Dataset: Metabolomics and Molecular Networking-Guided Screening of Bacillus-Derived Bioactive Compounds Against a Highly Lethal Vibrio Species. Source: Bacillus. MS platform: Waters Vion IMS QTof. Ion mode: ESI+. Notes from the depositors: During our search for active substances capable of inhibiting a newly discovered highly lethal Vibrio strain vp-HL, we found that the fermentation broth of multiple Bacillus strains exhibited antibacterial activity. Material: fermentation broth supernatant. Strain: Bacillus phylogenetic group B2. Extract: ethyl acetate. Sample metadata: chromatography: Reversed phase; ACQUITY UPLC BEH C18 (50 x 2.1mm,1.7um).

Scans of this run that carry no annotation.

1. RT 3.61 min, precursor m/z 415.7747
#ProductMz;RA %
360.1965;100
237.1444;100
378.2085;89
415.7750;80
265.1221;76
209.8732;75
344.2209;65
228.1560;62
293.6867;49
406.7707;45

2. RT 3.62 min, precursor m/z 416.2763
#ProductMz;RA %
360.1965;100
237.1444;100
378.2085;89
265.1221;76
209.8732;75
344.2209;65
228.1560;62
293.6867;49
406.7707;45
416.2762;44

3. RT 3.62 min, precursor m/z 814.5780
#ProductMz;RA %
814.5783;100
792.5963;22
774.5860;6
661.5009;1

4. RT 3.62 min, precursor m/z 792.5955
#ProductMz;RA %
792.5963;100
774.5860;28
661.5009;6
548.4171;2
435.3339;1

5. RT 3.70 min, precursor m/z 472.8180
#ProductMz;RA %
472.8180;100
293.6866;65
463.3135;47
378.2074;41
360.1953;31

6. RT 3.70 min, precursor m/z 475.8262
#ProductMz;RA %
209.1654;100
322.2496;82
114.0916;72
228.1600;44
475.8272;36
227.1761;34
435.3335;33
453.3466;29
452.3595;26
339.2758;24

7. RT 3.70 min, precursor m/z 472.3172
#ProductMz;RA %
472.3178;100
293.6866;28
463.3135;21
378.2074;18
360.1953;13

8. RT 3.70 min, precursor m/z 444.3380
#ProductMz;RA %
209.1654;100
322.2496;82
114.0916;72
228.1600;44
227.1761;34
435.3335;33
339.2758;24
340.2607;20
226.1925;20
321.2649;17

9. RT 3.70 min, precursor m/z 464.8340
#ProductMz;RA %
209.1654;100
322.2496;82
114.0916;72
228.1600;44
435.3335;33
453.3466;29
452.3595;26
339.2758;24
340.2607;20
226.1925;20

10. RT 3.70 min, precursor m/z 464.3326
#ProductMz;RA %
209.1654;100
322.2496;82
114.0916;72
228.1600;44
435.3335;33
453.3466;29
452.3595;26
339.2758;24
340.2607;20
226.1925;20

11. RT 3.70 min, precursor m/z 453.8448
#ProductMz;RA %
209.1654;100
322.2496;82
114.0916;72
228.1600;44
227.1761;34
435.3335;33
339.2758;24
340.2607;20
226.1925;20
321.2649;17

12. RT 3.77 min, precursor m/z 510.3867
#ProductMz;RA %
209.1654;100
322.2494;88
435.3342;71
228.1601;60
341.2446;57
339.2751;41
452.3592;38
434.3510;22

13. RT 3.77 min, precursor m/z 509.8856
#ProductMz;RA %
209.1654;100
322.2494;88
435.3342;71
228.1601;60
341.2446;57
339.2751;41
452.3592;38
434.3510;22

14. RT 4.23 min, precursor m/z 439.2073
#ProductMz;RA %
232.1334;100

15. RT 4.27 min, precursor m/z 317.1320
#ProductMz;RA %
151.0326;100

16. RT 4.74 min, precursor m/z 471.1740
#ProductMz;RA %
412.1369;100
232.1333;82
215.1077;78
471.1736;52
159.0448;38
250.1452;20
344.0808;19

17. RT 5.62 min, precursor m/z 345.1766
#ProductMz;RA %
250.1488;100
224.1328;92
301.1870;79

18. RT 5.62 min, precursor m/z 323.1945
#ProductMz;RA %
295.1695;100
250.1488;100
224.1328;92
301.1870;79
266.1437;25
277.1585;22

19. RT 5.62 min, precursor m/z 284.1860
#ProductMz;RA %
224.1328;100
266.1437;27
277.1585;24

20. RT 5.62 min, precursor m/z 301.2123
#ProductMz;RA %
295.1695;100
224.1328;92
266.1437;25
277.1585;22

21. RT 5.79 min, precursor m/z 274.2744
#ProductMz;RA %
274.2736;100

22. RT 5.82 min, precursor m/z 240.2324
#ProductMz;RA %
240.2325;100

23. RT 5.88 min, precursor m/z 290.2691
#ProductMz;RA %
242.2471;100

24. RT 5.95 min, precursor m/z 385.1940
#ProductMz;RA %
151.0329;100

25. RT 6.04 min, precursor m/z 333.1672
#ProductMz;RA %
209.1179;100

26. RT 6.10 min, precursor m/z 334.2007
#ProductMz;RA %
309.1851;100
238.1475;96
264.1637;46
291.1748;37
293.2078;31

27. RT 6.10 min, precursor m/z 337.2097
#ProductMz;RA %
337.2101;100
320.1840;12
293.2078;6

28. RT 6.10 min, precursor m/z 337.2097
#ProductMz;RA %
309.1851;100
315.2024;67
238.1475;62
264.1637;62
200.2018;25
291.1748;19
250.1483;14
222.1707;14
275.1968;8

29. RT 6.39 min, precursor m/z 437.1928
#ProductMz;RA %
437.1933;100

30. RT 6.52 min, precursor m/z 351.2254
#ProductMz;RA %
323.2008;100
329.2177;95
252.1642;86
278.1797;76
214.2173;63
305.1913;29
294.1755;24
264.1656;22

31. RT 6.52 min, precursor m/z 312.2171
#ProductMz;RA %
252.1642;100
278.1797;88
214.2173;74
305.1913;33
294.1755;28
264.1656;26

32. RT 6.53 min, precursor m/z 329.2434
#ProductMz;RA %
323.2008;100
252.1642;86
278.1797;76
214.2173;63
305.1913;29
294.1755;24
264.1656;22

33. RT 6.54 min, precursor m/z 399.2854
#ProductMz;RA %
354.1891;100
254.1372;19
186.1497;10
72.0809;5
276.1187;4

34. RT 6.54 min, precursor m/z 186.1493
#ProductMz;RA %
186.1497;100
72.0809;46

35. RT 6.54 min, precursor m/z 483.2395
#ProductMz;RA %
354.1891;100
467.2724;29
254.1372;19
276.1187;4

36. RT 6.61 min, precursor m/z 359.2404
#ProductMz;RA %
359.2407;100

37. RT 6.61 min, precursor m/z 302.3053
#ProductMz;RA %
268.2636;100
302.3052;11

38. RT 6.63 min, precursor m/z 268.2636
#ProductMz;RA %
268.2636;100

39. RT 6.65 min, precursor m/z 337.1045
#ProductMz;RA %
277.2525;100

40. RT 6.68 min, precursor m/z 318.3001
#ProductMz;RA %
270.2787;100

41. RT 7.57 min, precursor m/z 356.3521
#ProductMz;RA %
356.3528;100
338.3419;38

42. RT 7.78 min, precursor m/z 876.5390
#ProductMz;RA %
825.5581;100

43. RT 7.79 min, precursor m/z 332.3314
#ProductMz;RA %
240.2690;100

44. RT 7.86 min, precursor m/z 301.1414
#ProductMz;RA %
301.1414;100

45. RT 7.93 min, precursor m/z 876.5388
#ProductMz;RA %
825.5595;100
740.4704;50
853.5550;13
640.4166;12
594.4120;9
754.4856;7
808.5548;7

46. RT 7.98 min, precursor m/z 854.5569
#ProductMz;RA %
328.2138;100
641.4237;63
542.3535;61
409.2700;49
835.5496;31
622.4093;23

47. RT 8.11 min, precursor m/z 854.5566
#ProductMz;RA %
825.5586;100
399.2855;71
427.2811;60
314.1969;33
214.1443;20
741.4733;18
827.5645;12
528.3356;8
499.3396;6
755.4889;4

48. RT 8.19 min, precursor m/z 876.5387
#ProductMz;RA %
712.4762;100
854.5585;30
809.5509;15

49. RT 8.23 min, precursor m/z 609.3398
#ProductMz;RA %
609.3400;100
609.2951;1
609.5663;1

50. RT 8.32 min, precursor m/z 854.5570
#ProductMz;RA %
825.5574;100
740.4704;74
713.4808;15
509.3228;11
542.3517;7
755.4892;7

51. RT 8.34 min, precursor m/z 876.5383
#ProductMz;RA %
853.5563;100

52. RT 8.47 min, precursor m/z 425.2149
#ProductMz;RA %
425.2150;100
365.1962;99

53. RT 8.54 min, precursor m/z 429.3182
#ProductMz;RA %
429.3197;100
385.2923;52

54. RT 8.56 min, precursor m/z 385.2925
#ProductMz;RA %
385.2923;100

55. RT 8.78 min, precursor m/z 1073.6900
#ProductMz;RA %
1050.7058;100
1032.6967;13
667.4367;3

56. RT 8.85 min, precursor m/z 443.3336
#ProductMz;RA %
443.3345;100
399.3079;37

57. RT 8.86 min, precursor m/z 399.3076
#ProductMz;RA %
399.3079;100

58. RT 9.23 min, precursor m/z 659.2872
#ProductMz;RA %
659.2882;100
637.3065;12
399.2852;3
527.1871;1

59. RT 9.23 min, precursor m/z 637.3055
#ProductMz;RA %
581.2430;100
525.1807;62
587.5475;31
469.1179;15
560.5199;14
337.0247;11
574.5369;4

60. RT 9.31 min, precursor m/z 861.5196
#ProductMz;RA %
861.5200;100
413.2671;6
811.5429;4
726.4526;1
740.4738;1
599.4093;1
